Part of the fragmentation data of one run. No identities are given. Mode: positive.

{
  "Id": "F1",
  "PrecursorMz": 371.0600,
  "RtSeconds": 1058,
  "ions": {"128.9619": 14,"146.9979": 9,"194.9793": 25,"241.1084": 8,"259.0950": 41,"268.2780": 6,"294.9785": 9,"311.0755": 9,"328.9727": 100,"353.1799": 24,"355.0556": 25,"371.0650": 5}
}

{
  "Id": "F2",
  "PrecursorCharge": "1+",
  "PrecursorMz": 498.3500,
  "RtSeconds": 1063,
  "ions": {"104.1072": 50,"105.1105": 16,"184.0733": 100,"185.0770": 37,"186.0778": 30,"480.3359": 9,"498.3462": 24}
}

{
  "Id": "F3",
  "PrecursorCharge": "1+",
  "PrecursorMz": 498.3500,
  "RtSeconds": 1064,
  "ions": {"104.0619": 7,"184.0020": 24,"184.9963": 11,"186.0296": 7,"478.3917": 4,"479.3762": 35,"480.3488": 100}
}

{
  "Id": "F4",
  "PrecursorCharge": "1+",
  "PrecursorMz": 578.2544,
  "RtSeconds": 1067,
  "ions": {"321.9500": 56,"488.3429": 13,"518.3054": 10,"560.2067": 100,"561.1103": 5}
}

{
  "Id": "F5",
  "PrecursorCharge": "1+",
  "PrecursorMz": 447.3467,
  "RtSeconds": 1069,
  "ions": {"141.0416": 81,"148.9657": 7,"289.1655": 92,"307.1213": 48,"343.0504": 6,"384.3130": 7,"387.3915": 5,"388.2794": 8,"389.2512": 6,"390.9978": 6,"402.2278": 5,"411.2995": 5,"429.3809": 43,"430.1689": 10,"431.0759": 100,"432.0237": 5}
}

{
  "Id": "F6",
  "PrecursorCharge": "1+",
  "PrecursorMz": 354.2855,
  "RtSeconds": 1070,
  "ions": {"102.9964": 100,"175.0058": 67,"309.1624": 4,"336.3323": 6,"337.2185": 37}
}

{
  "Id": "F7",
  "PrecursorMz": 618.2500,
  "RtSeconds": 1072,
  "ions": {"104.1072": 54,"185.0983": 87,"206.0555": 4,"226.0145": 68,"288.9782": 17,"289.9861": 4,"305.9810": 36,"346.0128": 8,"457.2329": 15,"478.3295": 34,"515.3303": 5,"516.3064": 4,"574.4041": 51,"600.2377": 5,"618.2475": 100}
}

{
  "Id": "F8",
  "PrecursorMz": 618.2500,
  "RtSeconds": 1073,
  "ions": {"225.9614": 16,"305.9376": 5,"478.3488": 16,"574.4294": 100,"600.2505": 13}
}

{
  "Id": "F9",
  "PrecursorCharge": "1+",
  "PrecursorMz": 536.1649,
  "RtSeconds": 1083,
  "ions": {"104.1074": 5,"149.0452": 52,"167.0557": 12,"184.0734": 6,"221.0847": 12,"223.0639": 9,"239.0955": 5,"281.0518": 75,"299.0625": 100,"326.9662": 6,"341.0182": 10,"344.9769": 22,"359.0295": 16,"415.0376": 46}
}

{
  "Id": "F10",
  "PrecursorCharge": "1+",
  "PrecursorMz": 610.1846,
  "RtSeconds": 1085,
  "ions": {"149.0449": 43,"167.0555": 10,"184.0735": 20,"203.0079": 11,"221.0844": 51,"225.0430": 7,"239.0950": 25,"266.9989": 17,"268.9777": 6,"281.0514": 35,"285.0099": 100,"299.0620": 41,"326.9665": 4,"344.9767": 12,"355.0703": 72,"400.9854": 26,"415.0374": 8,"418.9957": 16}
}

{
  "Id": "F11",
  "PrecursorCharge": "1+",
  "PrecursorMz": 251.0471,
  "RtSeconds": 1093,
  "ions": {"99.0796": 4,"111.1484": 4,"117.1390": 13,"121.1244": 5,"123.0366": 19,"135.0642": 7,"137.1471": 4,"147.1142": 5,"149.1554": 4,"153.0226": 4,"159.1852": 4,"161.1562": 4,"163.0319": 6,"167.2042": 9,"175.0406": 18,"177.0736": 8,"191.0537": 18,"193.2446": 8,"195.1086": 11,"205.1807": 12,"207.1912": 9,"209.2213": 23,"215.1790": 27,"223.1239": 11,"233.0992": 100,"234.0658": 12,"242.2119": 4}
}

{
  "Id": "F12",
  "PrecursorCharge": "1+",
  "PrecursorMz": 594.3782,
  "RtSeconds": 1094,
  "ions": {"184.0598": 100,"534.3951": 6,"535.3293": 27,"549.5467": 5,"576.4556": 12,"577.4092": 5}
}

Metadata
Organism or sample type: Mus musculus
Mass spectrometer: LTQ Orbitrap Velos
Time: 2 days
Material: lung
Method: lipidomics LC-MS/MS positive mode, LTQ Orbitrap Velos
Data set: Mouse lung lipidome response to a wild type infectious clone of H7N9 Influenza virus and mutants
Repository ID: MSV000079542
